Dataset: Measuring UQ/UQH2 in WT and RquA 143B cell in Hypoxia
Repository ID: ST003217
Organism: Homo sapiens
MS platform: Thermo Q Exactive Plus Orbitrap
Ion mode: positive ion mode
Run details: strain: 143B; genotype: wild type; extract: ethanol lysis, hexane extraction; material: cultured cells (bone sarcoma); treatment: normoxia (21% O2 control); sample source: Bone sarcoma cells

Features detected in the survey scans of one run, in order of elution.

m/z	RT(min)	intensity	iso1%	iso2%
733.351	9.76	1.1e5	-	-
808.002	9.76	9.5e4	-	-
819.979	9.76	9.3e4	-	-
860.619	9.76	9.0e4	-	-
605.332	9.76	8.0e4	-	-
665.524	9.76	8.0e4	-	-
632.641	9.76	6.2e4	-	-
777.549	9.76	2.5e5	-	-
758.202	9.76	8.5e4	-	-
732.209	9.76	8.2e4	-	-
659.875	9.76	8.0e4	-	-
642.654	9.76	5.4e4	-	-
606.325	9.76	6.2e4	-	-
732.989	9.76	5.0e4	-	-
607.496	9.76	2.6e5	-	-
871.465	9.76	5.9e4	-	-
743.549	9.77	2.3e5	-	-
827.967	9.77	7.1e4	-	-
837.476	9.77	7.0e4	-	-
749.418	9.77	6.1e4	-	-
778.019	9.77	1.5e5	-	-
659.383	9.77	4.5e4	-	-
795.627	9.77	2.3e5	-	-
613.614	9.77	1.5e5	-	-
762.590	9.77	9.2e4	-	-
830.570	9.77	8.2e4	-	-
823.968	9.77	5.7e4	-	-
747.008	9.77	1.6e5	-	-
852.468	9.77	1.0e5	-	-
815.700	9.77	8.2e4	-	-
744.039	9.77	8.0e4	-	-
800.471	9.77	7.3e4	-	-
810.476	9.77	7.2e4	-	-
710.522	9.77	6.2e4	-	-
824.448	9.77	1.8e5	-	-
773.024	9.77	1.4e5	-	-
745.033	9.77	1.1e5	-	-
787.621	9.77	1.0e5	-	-
832.982	9.77	6.9e4	-	-
651.390	9.77	5.3e4	84	-
